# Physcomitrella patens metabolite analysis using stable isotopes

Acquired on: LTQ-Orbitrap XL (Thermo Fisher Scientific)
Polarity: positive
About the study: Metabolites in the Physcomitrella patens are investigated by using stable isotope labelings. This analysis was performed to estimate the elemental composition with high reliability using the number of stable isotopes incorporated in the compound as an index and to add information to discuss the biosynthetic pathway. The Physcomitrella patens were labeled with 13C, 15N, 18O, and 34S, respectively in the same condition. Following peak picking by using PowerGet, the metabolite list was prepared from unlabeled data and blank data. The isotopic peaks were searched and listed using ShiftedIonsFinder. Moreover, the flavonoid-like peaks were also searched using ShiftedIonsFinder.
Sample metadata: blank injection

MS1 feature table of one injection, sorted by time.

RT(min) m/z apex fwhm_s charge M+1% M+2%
45.40 316.248 1.1e5 15 1 16 -
45.40 327.078 4.2e4 15 - - -
45.61 267.172 7.3e4 12 1 11 -
45.61 312.230 3.7e4 12 - - -
45.78 622.428 1.3e5 12 1 35 -
45.90 316.285 3.3e5 14 1 18 -
46.02 568.457 5.5e4 12 1 33 -
46.10 427.390 2.0e5 14 1 27 -
46.38 223.988 5.4e4 542 - - -
46.89 399.251 4.2e4 12 - - -
47.05 343.266 4.5e4 508 - - -
47.13 272.258 3.7e4 15 - - -
47.21 498.400 1.1e5 27 1 30 -
47.26 576.375 4.1e4 15 1 28 -
47.38 418.316 4.6e4 15 - - -
47.50 491.370 5.5e4 12 1 26 -
47.59 340.349 4.1e4 78 - - -
47.59 664.390 3.9e4 12 1 38 -
47.67 518.405 6.0e4 39 1 29 -
47.71 338.342 1.6e6 121 - - -
47.71 550.359 5.9e4 22 - - -
47.71 522.328 4.9e4 27 - - -
47.79 477.354 4.7e4 15 1 22 -
47.83 339.345 3.7e5 126 - - -
47.99 432.332 8.8e4 12 1 29 -
47.99 519.139 7.6e4 356 - - -
47.99 477.390 3.9e4 12 - - -
48.04 678.406 1.0e5 12 1 36 -
48.04 650.375 6.7e4 12 1 30 -
48.04 664.390 4.2e4 12 1 35 -
48.16 550.359 6.4e4 20 1 33 -
48.24 343.332 6.9e4 13 1 29 -
48.37 590.390 4.4e4 18 1 30 -
48.41 554.176 3.7e5 316 - - -
48.50 678.406 1.0e5 16 1 38 -
48.50 537.150 6.8e4 316 - - -
48.50 650.375 6.7e4 13 1 38 -
48.50 279.159 3.7e4 28 - - -
48.54 371.101 2.1e5 485 1 26 -
48.54 555.176 1.2e5 298 - - -
48.54 556.173 1.0e5 277 - - -
48.67 327.271 6.3e4 493 - - -
48.71 459.343 6.7e4 13 1 26 -
48.80 470.421 1.0e5 52 - - -
48.80 515.479 9.5e4 50 - - -
48.85 658.223 6.9e4 664 - - -
48.89 604.406 4.8e4 18 - - -
49.11 284.295 2.6e5 29 1 20 2
49.11 344.280 5.7e4 13 - - -
49.11 556.442 5.6e4 26 1 25 -
49.11 732.547 4.7e4 18 1 39 -
49.24 432.332 4.7e4 16 1 23 -
49.33 688.521 5.7e4 18 1 35 -
49.37 590.390 6.2e4 13 1 36 -
49.37 562.359 4.1e4 13 1 33 -
49.46 375.322 5.8e5 13 1 22 -
49.46 172.133 9.4e4 13 - - -
49.46 188.128 8.8e4 13 - - -
49.46 330.264 4.5e4 13 - - -
49.55 644.494 6.7e4 32 1 31 -
49.64 228.232 6.8e4 16 - - -
49.77 706.438 9.4e4 16 1 36 -
49.77 678.406 8.3e4 16 1 35 -
49.81 600.468 7.4e4 34 1 28 -
49.85 466.317 4.6e4 16 - - -
49.85 732.547 3.8e4 13 1 38 -
49.94 656.226 2.6e5 676 - - -
49.94 310.311 3.8e4 26 1 25 -
49.98 604.406 1.5e5 13 1 38 -
49.98 576.375 1.2e5 10 1 27 -
50.03 358.295 1.6e5 13 1 24 -
50.03 556.442 1.1e5 34 1 27 -
50.03 590.390 9.1e4 16 1 30 -
50.03 403.353 8.1e4 13 1 29 -
50.03 688.521 3.9e4 13 1 37 -
50.07 188.128 9.0e4 16 - - -
50.07 562.359 8.8e4 13 1 32 -
50.11 375.322 3.7e5 16 1 23 -
50.11 172.133 2.0e5 13 1 10 -
50.11 155.107 3.8e4 16 - - -
50.16 403.233 8.2e4 13 - - -
50.16 448.291 7.7e4 13 1 26 -
50.16 506.333 4.0e4 55 - - -
50.20 550.359 5.7e4 24 1 36 -
50.25 512.416 1.4e5 18 1 26 -
50.25 678.406 7.0e4 13 1 40 -
50.25 389.338 6.6e4 13 1 26 -
50.25 344.280 6.3e4 13 - - -
50.25 422.348 4.7e4 13 - - -
50.25 540.447 4.0e4 16 1 36 21
50.25 593.158 3.7e4 320 - - -
50.29 644.494 4.8e4 13 1 39 -
50.29 692.422 4.1e4 26 1 44 -
50.33 688.500 1.2e5 24 1 40 10
50.33 716.531 1.1e5 24 1 39 9
50.42 534.285 3.7e5 11 1 38 -
50.42 506.254 6.4e4 11 - - -
50.42 489.227 5.3e4 11 - - -
50.46 468.390 1.4e5 34 1 25 -
50.46 496.421 8.2e4 34 1 26 12
